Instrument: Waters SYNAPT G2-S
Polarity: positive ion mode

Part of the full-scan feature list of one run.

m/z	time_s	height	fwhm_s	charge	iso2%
404.169	73	1.3e3	4	-	-
523.464	74	1.6e3	57	-	-
170.115	74	1.2e3	15	-	-
326.100	74	1.1e3	9	-	-
556.243	75	2.2e3	96	-	-
367.153	75	1.9e3	14	-	-
354.153	75	1.5e3	7	-	-
323.109	75	1.5e3	9	-	-
366.136	75	1.4e3	7	-	-
233.080	75	1.4e3	5	-	-
138.053	75	1.2e3	12	-	-
332.303	76	1.5e3	45	-	-
335.111	76	1.5e3	24	-	-
488.502	76	1.4e3	9	-	-
433.223	77	2.2e3	96	-	-
217.050	77	1.6e3	117	-	-
376.352	77	1.4e3	11	-	-
293.105	79	2.8e3	23	-	-
153.071	79	1.4e3	9	-	-
479.208	80	1.4e3	31	-	-
125.094	81	1.5e3	12	-	-
615.478	81	1.3e3	12	-	-
151.085	81	1.2e3	17	-	-
834.742	83	1.6e3	10	-	-
422.466	83	1.5e3	63	-	-
123.080	84	3.5e3	40	-	-
150.025	84	3.0e3	28	-	-
186.063	84	2.0e3	62	-	-
273.112	84	1.2e3	20	-	-
474.459	85	1.5e3	41	-	-
392.204	85	1.5e3	46	-	-
151.022	85	1.5e3	17	-	-
315.122	85	1.4e3	16	-	-
559.235	85	1.3e3	15	-	-
375.152	85	1.2e3	7	-	-
415.168	86	1.6e3	18	-	-
100.074	86	1.4e3	51	-	-
179.034	87	1.9e3	103	-	-
277.097	87	1.6e3	6	-	-
233.097	87	1.5e3	50	-	-
366.404	87	1.4e3	115	-	-
214.104	87	1.4e3	51	-	-
348.179	87	1.4e3	12	-	-
348.126	88	3.3e3	93	-	-
349.134	88	2.5e3	116	-	-
251.136	88	1.5e3	118	-	-
314.101	88	1.5e3	27	-	-
268.114	88	1.3e3	10	-	-
128.060	88	1.2e3	9	-	-
308.182	89	1.5e3	110	-	-
352.153	90	2.2e3	121	-	-
306.131	90	1.7e3	126	-	-
618.338	90	1.5e3	21	-	-
151.073	90	1.2e3	8	-	-
386.204	91	1.6e3	7	-	-
224.125	91	1.5e3	13	-	-
134.025	91	1.5e3	9	-	-
123.083	92	2.4e3	6	-	-
394.242	92	1.8e3	34	-	-
193.050	92	1.6e3	31	-	-
401.137	92	1.5e3	26	-	-
237.074	92	1.3e3	8	-	-
795.715	92	1.2e3	11	-	-
218.079	93	1.8e3	95	-	-
173.060	93	1.7e3	83	-	-
179.080	93	1.4e3	63	-	-
425.190	93	1.2e3	11	-	-
177.019	94	1.8e3	18	-	-
134.095	94	1.5e3	45	-	-
469.222	94	1.5e3	73	-	-
176.070	94	1.3e3	49	-	-
659.471	94	1.3e3	6	-	-
293.105	95	2.4e3	31	-	-
165.089	95	1.4e3	29	-	-
343.011	95	1.3e3	15	-	-
326.101	95	1.3e3	23	-	-
310.127	96	6.6e3	47	-	-
212.126	96	1.5e3	7	-	-
187.073	96	1.5e3	83	-	-
379.147	96	1.4e3	11	-	-
409.174	96	1.3e3	35	-	-
451.356	96	1.3e3	29	-	-
502.490	96	1.2e3	13	-	-
372.056	97	1.9e3	96	-	-
360.113	97	1.7e3	8	-	-
165.125	97	1.3e3	20	-	-
340.135	99	1.7e3	128	-	-
291.103	99	1.6e3	73	-	-
513.411	99	1.4e3	33	-	-
501.182	99	1.2e3	11	-	-
228.103	100	2.9e3	93	-	-
402.220	100	2.0e3	13	-	-
479.209	100	1.7e3	49	-	-
174.088	100	1.6e3	63	-	-
433.176	100	1.4e3	33	-	-
383.187	101	2.3e3	133	-	-
358.126	101	1.8e3	81	-	-
375.151	101	1.5e3	37	-	-
577.244	101	1.2e3	16	-	-
285.213	102	3.0e3	29	-	-
303.103	102	1.8e3	92	-	-
350.136	102	1.6e3	17	-	-
823.746	102	1.3e3	19	-	-
825.761	102	1.3e3	7	-	-
296.109	102	1.2e3	8	-	-
472.444	102	1.2e3	28	-	-
276.105	103	2.1e3	33	-	-
228.109	103	2.0e3	29	-	-
136.074	103	1.5e3	28	-	-
471.171	103	1.3e3	11	-	-
559.235	103	1.2e3	31	-	-
242.280	103	1.2e3	8	-	-
352.137	104	1.8e3	65	-	-
345.148	104	1.5e3	118	-	-
710.197	104	1.3e3	6	-	-
237.074	104	1.3e3	16	-	-
242.117	104	1.2e3	14	-	-
310.137	105	2.8e3	44	-	-
386.205	106	1.7e3	20	-	-
447.172	106	1.4e3	97	-	-
340.155	107	1.8e3	17	-	-
357.163	107	1.6e3	19	-	-
345.094	107	1.5e3	95	-	-
335.112	107	1.5e3	12	-	-
139.986	107	1.5e3	63	-	-
834.742	107	1.4e3	84	-	-
318.132	107	1.3e3	18	-	-
111.042	107	1.2e3	11	-	-
254.099	107	1.2e3	12	-	-
368.176	108	5.1e3	127	-	-
326.139	108	1.7e3	29	-	-
136.082	108	1.5e3	71	-	-
322.163	108	1.2e3	11	-	-
385.202	109	4.8e3	125	-	-
425.191	109	1.4e3	7	-	-
489.201	109	1.3e3	9	-	-
334.129	110	3.4e3	90	-	-
391.146	110	2.2e3	94	-	-
277.089	110	2.0e3	11	-	-
404.168	110	1.8e3	6	-	-
345.132	111	1.5e3	13	-	-
214.086	111	1.3e3	28	-	-
348.320	111	1.3e3	18	-	-
311.128	112	2.1e3	14	-	-
212.125	112	1.5e3	9	-	-
315.122	112	1.2e3	7	-	-
351.150	113	6.6e3	131	-	-
293.109	113	2.2e3	30	-	-
178.131	115	1.9e3	134	-	-
488.502	115	1.3e3	35	-	-
328.206	115	1.3e3	10	-	-
370.144	115	1.3e3	19	-	-
316.083	115	1.2e3	10	-	-
165.088	116	1.3e3	63	-	-
326.101	116	1.3e3	16	-	-
300.213	117	1.2e3	12	-	-
333.140	118	1.6e3	17	-	-
159.078	118	1.3e3	32	-	-
330.096	119	2.6e3	16	-	-
557.437	119	1.3e3	12	-	-
224.125	119	1.2e3	13	-	-
207.099	119	1.1e3	20	-	-
708.480	119	1.1e3	10	-	-
314.101	120	1.6e3	9	-	-
357.162	120	1.4e3	13	-	-
354.153	120	1.4e3	6	-	-
287.054	121	1.5e3	91	-	-
315.121	121	1.3e3	15	-	-
401.138	121	1.2e3	18	-	-
437.195	122	1.7e3	112	-	-
283.045	122	1.4e3	14	-	-
834.604	122	1.3e3	19	-	-
277.086	123	1.6e3	11	-	-
577.245	123	1.4e3	6	-	-
273.111	123	1.3e3	11	-	-
311.166	124	2.2e3	122	-	-
369.178	124	2.0e3	60	-	-
402.218	124	1.9e3	28	-	-
439.212	124	1.9e3	128	-	-
363.152	124	1.4e3	15	-	-
290.137	124	1.2e3	25	-	-
360.113	125	1.6e3	26	-	-
193.050	125	1.3e3	32	-	-
345.131	125	1.3e3	8	-	-
100.074	126	1.3e3	47	-	-
454.222	127	2.3e3	109	-	-
233.097	127	1.4e3	51	-	-
577.118	127	1.3e3	23	-	-
174.089	128	1.5e3	62	-	-
357.008	128	1.4e3	21	-	-
328.206	128	1.3e3	12	-	-
125.094	128	1.2e3	7	-	-
422.185	129	2.0e3	74	-	-
386.205	129	1.4e3	34	-	-
342.132	129	1.3e3	59	-	-
242.117	129	1.2e3	40	-	-
559.235	131	1.2e3	33	-	-
433.157	132	1.8e3	40	-	-
394.242	132	1.7e3	34	-	-
263.092	132	1.5e3	36	-	-
